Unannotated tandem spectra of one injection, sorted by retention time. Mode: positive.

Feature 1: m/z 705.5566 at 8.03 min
strong (>30%): 184.0737 564.5309 565.5424
medium (5-30%): 339.2876 425.2172 291.2312 521.5204 138.0500 405.2607 333.2470 393.2560 405.2227 605.5439 265.1638 185.0858 270.2472 566.5492 237.2204 314.6624 588.8456 349.2389 529.0283 89.0578 194.0195 351.2613 535.5267 177.1185 364.2766

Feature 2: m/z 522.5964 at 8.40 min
strong (>30%): 522.5971
medium (5-30%): 264.2657 383.3494 265.2677 184.0747 180.0488 423.7244 229.0805
weak (<5%): 89.0560 270.3153 149.1016 169.0591 506.5365 223.1562 151.1501 162.9281 209.1561 319.3060 98.9852 303.2623 507.5929 271.3190 433.3368 100.0700 91.0518 119.0491 97.0564 121.0638

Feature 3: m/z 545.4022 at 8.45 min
strong (>30%): 545.4049
medium (5-30%): 161.0586 178.1016 230.1648 117.1222 321.2412 267.2398 474.3175 180.0701 229.0804 249.1557 135.0822 263.1997 254.1587 445.8184 241.1526 249.0884 315.1777 120.0825 365.2042 119.0827 153.0597 265.1317 112.1064 199.1170 327.9993 204.0986 328.2154

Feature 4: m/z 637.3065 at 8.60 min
strong (>30%): 581.2427 337.0269 637.3052 393.0887 582.2444 184.0737 525.1820
medium (5-30%): 526.1842 264.2649 581.3361 295.1103 320.2374 249.2673 495.4088 364.2970 278.2133 142.1218 240.0458 147.0721 114.0533 469.1106 340.8637 584.2650 136.0874 189.1690 283.1021 169.0733 252.2672

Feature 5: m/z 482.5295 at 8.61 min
strong (>30%): 482.5364 254.2859
medium (5-30%): 109.1025 269.0888 149.1356 233.1207 464.5107 143.9930 327.2906 438.3665 172.1645 321.2413 465.5295 326.2845 328.2767 251.2327 313.1871 422.2282 297.3272 182.1004 282.3146 436.2589 439.3159 91.0481 423.7817 127.0861 230.2403 108.0666

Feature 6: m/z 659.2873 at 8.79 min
strong (>30%): 659.2877
medium (5-30%): 640.3154 264.2665 582.2493 639.3052 521.5169 95.0845 583.2489 581.2458 280.2614 639.3907 637.2927 526.1783 584.2468 502.4940 402.3069
weak (<5%): 525.1876 503.5002 127.0591 283.2657 604.0452 339.0491 412.3524 540.1274 265.2694 177.1080 349.3119 355.2215

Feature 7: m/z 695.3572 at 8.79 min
strong (>30%): 637.3026 581.2423 659.2862 638.3026 184.0717
medium (5-30%): 582.2449 553.5414 393.0825 552.5298 525.1772 551.5118 581.3141 526.1806 639.3127 660.2938 230.1193 492.1313 354.2107 313.2922 552.4940 393.1890 332.6631 373.3130 254.2471 509.3852 552.6167 437.3177
weak (<5%): 220.2022

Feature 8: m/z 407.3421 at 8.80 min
strong (>30%): 407.3418
medium (5-30%): 184.0719 264.2682 265.2754 124.9988 87.0989 182.0825 186.0741 164.1099 292.3062 196.0850 150.9738 193.1538 128.0626 161.0960 185.0730 405.3908 135.1127 371.2190 322.0715 405.3428
weak (<5%): 235.1857 279.1921 333.2398 362.2771 105.0673 274.2322 405.2547

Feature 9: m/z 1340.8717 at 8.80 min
strong (>30%): 703.5704 704.5767
medium (5-30%): 184.0723 366.1418 705.5800 927.9443
weak (<5%): 706.5704 703.2821 185.0727 145.8402

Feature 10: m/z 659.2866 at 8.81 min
strong (>30%): 659.2874
medium (5-30%): 583.2471 639.3181 520.5109 582.2445 537.8940 224.2262 191.1177 264.2712 309.1683 379.2474 223.1055 243.0887 86.1000 95.0865 209.1128 503.5050 657.4578 132.1028 136.9955 638.3052 216.8172 256.2989 321.2429 365.2305 190.1653 333.2355 339.0309

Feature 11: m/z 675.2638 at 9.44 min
strong (>30%): 675.2630 184.0665
medium (5-30%): 407.1372 419.3125 598.2328 95.0865 599.2158 109.1043 349.2230 245.0639 406.3322 536.5024 342.7709 140.0651 535.4720 560.5001 500.4791 655.2898 600.2154 186.0812 305.2454 341.7412 361.3283 125.0928 310.3124 350.2788 468.1297 301.1473

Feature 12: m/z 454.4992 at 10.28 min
strong (>30%): 454.5039
medium (5-30%): 436.4849 419.3762 79.0512 179.1444 254.2873 303.2626 352.3509 105.0727 77.0334 97.0644 380.3585 125.1330 210.1926 159.1219 452.5131 135.1187 310.3164 244.2746 121.1011 163.1491 181.1630 198.2402 273.2166 107.0832 125.0640 157.1671 287.2885

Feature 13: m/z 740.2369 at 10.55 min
strong (>30%): 184.0734 699.2098 700.2166 701.2117 603.5330
medium (5-30%): 601.5273 185.0775 186.0766 717.2214 702.2108 736.5784 738.6461 602.5347 375.0304 86.0983 703.2293 144.0813 602.5782 187.0888 135.1152 85.0977 109.0774 239.0675 474.2617 737.5931 313.2715 116.0684 735.3886

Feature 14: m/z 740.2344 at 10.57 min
strong (>30%): 184.0728 699.2049 603.5344 185.0766
medium (5-30%): 701.2119 680.4996 601.5244 186.0782 700.1996 403.3532 282.2852 738.6454 683.5056 695.5054 599.5008 86.0952 234.1479 466.5276 737.5711 738.6832 67.0864 187.0997 232.1992 90.9098 267.2751 414.2285 119.0839 191.1730

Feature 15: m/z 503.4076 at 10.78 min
strong (>30%): 501.5077 503.4149 501.4519 501.3366 501.4222 284.2853 97.1016 86.0983 123.0691 133.0987 291.2407 96.0857 105.0788 263.1001 141.1662 263.1775 124.0844 257.1530 368.2614
medium (5-30%): 373.3216 186.0923 225.1862 347.2538 404.3598 427.2511 460.4038 501.3813 261.2141

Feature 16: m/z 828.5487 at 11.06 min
strong (>30%): 166.0973 184.0719 165.1120
medium (5-30%): 167.1091 164.0811 148.0866 124.0835 264.2649 826.6808 125.0686 320.2700 825.6261 397.2170 687.6324 168.1174 632.6801 108.0606 166.0740 164.1220 134.0891 165.0821 663.4655 786.4257 472.4544 692.3954 76.9969 86.9156 135.1246

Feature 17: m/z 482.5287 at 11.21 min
strong (>30%): 482.5299
medium (5-30%): 254.2862 480.5476 282.3141 258.2773
weak (<5%): 465.5205 464.5181 286.3102 466.5287 310.3438 480.4308 226.2514 240.2673 129.1470 150.9324 227.2533 224.2381 238.2564 296.3269 421.2896 121.1031 238.2165 109.1043 115.1214 230.2461 233.2237 270.2866 112.0747

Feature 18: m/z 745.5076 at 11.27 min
strong (>30%): 184.0732 605.5484 603.5408 606.5537
medium (5-30%): 83.0577 95.0812 86.0912 663.4565 608.3973 604.5394 685.4395 664.4596 85.0779 647.6287 417.2290 173.1142 308.2994 169.1555 387.3166 561.4208 96.0860 496.2842 495.2548 536.5790 185.0807 322.2624 607.5673 551.3324

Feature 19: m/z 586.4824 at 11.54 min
strong (>30%): 586.4797 584.6113 308.2949
medium (5-30%): 334.1987 77.0351 331.3015 242.2032 164.0107 101.0667 284.2972 495.3914 511.4694 107.0810 135.1105 255.2849 120.0793 166.1049 456.1774 152.0285 469.4337 499.4479 573.3879 95.0846 153.0744 189.0978 194.0501 584.4751 283.2190

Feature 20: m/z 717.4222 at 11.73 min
strong (>30%): 497.2770 184.0723 717.4222
medium (5-30%): 498.2787 577.5171 605.5461 441.2110 243.1370 575.4953 165.0905 307.1094 196.1462 282.2795 86.0907 243.1785 578.5322 294.2670 343.1829 364.1712 232.1956 81.0716 151.0862 436.2708 585.4595 109.0980 133.0847 233.1782 151.1082

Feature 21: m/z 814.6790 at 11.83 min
strong (>30%): 184.0712
medium (5-30%): 264.2645 635.6170 656.6254 617.6119 634.6087 616.6052 185.0753 812.5389 248.2986 811.6160 283.2862 464.2372 160.9903 253.0540 621.1027 797.6707 149.1332 300.2930 208.0000 605.4783 181.1387 186.0704 333.2439 357.6764 452.1618 577.5083 752.5560

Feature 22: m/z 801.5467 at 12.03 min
strong (>30%): 184.0739 801.5476
medium (5-30%): 185.0747 255.2533 461.2831 248.2704 565.5615 605.5615 242.2127 506.8364 629.5331 742.5290 288.1582 191.1729 205.1992 522.3296 601.5157 104.1069 799.6399 135.1152 619.5779 624.6251 163.9548 682.5906 769.6247 338.2777 363.2509 690.6536

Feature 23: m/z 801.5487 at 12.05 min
strong (>30%): 184.0730 801.5456
medium (5-30%): 379.2770 185.0788 741.5334 125.0818 682.5652 264.2751 477.3882 703.7050 175.0983 223.1356 799.4656 744.5434 461.2846 363.2551 401.2759 656.5502 661.5842 662.6151 799.4998 173.1467 196.1384 761.5294
weak (<5%): 799.2930 86.1038 129.0705 120.9655

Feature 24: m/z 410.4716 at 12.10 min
strong (>30%): 410.4698
medium (5-30%): 368.3850 408.3559 228.2281 369.3881 207.1800 228.2748 286.2177 229.2321 184.0719 201.2009 243.2904 280.3229 371.2155 408.2981 136.0943 214.2726 227.2009 324.1836 363.2542 377.3262 186.2153 203.1783 107.0440 107.0851 231.1127 142.1171 79.0600

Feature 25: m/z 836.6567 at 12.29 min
strong (>30%): 836.6639 184.0728
medium (5-30%): 361.2739 146.9806 782.5612 656.5450 85.1014 331.2876 193.1957 631.2304 313.2788 548.3971 833.7806 287.3154 340.0315 472.3633 265.2583 579.5215 606.2078 283.0355 247.1599 699.6580 792.3898 834.6262 311.3397 367.2588 575.4966 227.2041

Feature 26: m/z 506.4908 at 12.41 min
strong (>30%): 492.5508 447.3014 286.3073 504.5136 254.2817 282.3163 258.2773 256.2637 469.3651 489.4809
medium (5-30%): 465.3600 503.4901 113.0598 159.1193 461.4062 284.2961 293.1841 270.3122 331.7433 101.0664 268.2995 227.0961 236.0954 291.2201 487.9911 264.2813 419.3099 425.1947

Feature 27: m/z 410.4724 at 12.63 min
strong (>30%): 410.4721
medium (5-30%): 189.1090 101.0688 202.1525 151.0377 363.2459 175.1430 184.0722 248.2174 229.1169 214.2467 195.1013 309.1690 350.1492 363.0275 105.0727 313.1769 340.7650 408.2713 228.2361 326.2776 137.1354 293.1061 392.2249 95.0828 97.0977 377.3267 273.2528

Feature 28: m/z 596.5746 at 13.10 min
strong (>30%): 264.2698 282.2813
medium (5-30%): 265.2748 264.3247 252.2709 303.2805 480.5213 113.0749 198.0979 272.3000 95.0869 101.0590 236.2392 292.3016 283.2846 343.2324 151.1064 133.0853 253.2744 492.5657 254.2800 347.2953 559.5454 177.1643 266.2732 281.8001 593.4977 247.1198

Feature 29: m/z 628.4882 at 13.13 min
strong (>30%): 560.4958 561.5088
medium (5-30%): 111.0922 345.1825 263.1226 562.5092 96.0856 416.3104 180.1343 537.4755 133.0781 207.1230 165.0870 184.8875 257.2486 428.4434 270.1400 423.2502 264.2653 137.0539 308.2887 325.2478 357.1505 525.3463 556.3109 626.6659 517.2812 306.2747

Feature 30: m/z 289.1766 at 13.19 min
strong (>30%): 124.0848
medium (5-30%): 148.0860 166.0979 149.0906 88.0739 203.0917 169.0385 232.1238 188.0838 46.9856 63.0396 201.1079 165.0997 190.0904 209.0699 242.2534 189.1054 207.1686 93.0641 173.0681 243.2688 203.1421 251.0973 84.0392 115.0639 150.0887 162.1045 234.0625

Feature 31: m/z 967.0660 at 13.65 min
strong (>30%): 922.0059
medium (5-30%): 922.9997 232.9387 924.0052 238.8769 815.1620 887.8961 909.2994 922.1177 842.6428 914.3114 699.9994 280.9057 685.5020 122.0567 807.3658 449.9075 469.0336 924.0563 211.9801 837.2275 922.2807 114.9829 471.0807 765.3788 275.9900 400.0580 895.6605

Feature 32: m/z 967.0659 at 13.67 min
strong (>30%): 922.0039
medium (5-30%): 923.0131 735.6628 924.0197 831.1241 816.9104 179.1031 638.2960 800.6242 129.9911 759.7081 116.0640 821.6328 815.1501 274.9505 910.9000 178.0299 225.0338 509.0492 339.1372 359.1665 860.6132 491.0651 727.6782 734.4071 510.8987 885.5515 109.0981

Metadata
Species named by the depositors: Pseudomonas aeruginosa group
Mass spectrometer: maXis
Study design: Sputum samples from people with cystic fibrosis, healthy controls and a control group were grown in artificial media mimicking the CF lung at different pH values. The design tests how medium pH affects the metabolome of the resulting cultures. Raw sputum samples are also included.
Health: cystic fibrosis
Material: sputum culture in artificial CF medium
Setting: pH 6
Dataset: WinCF pH Experiments
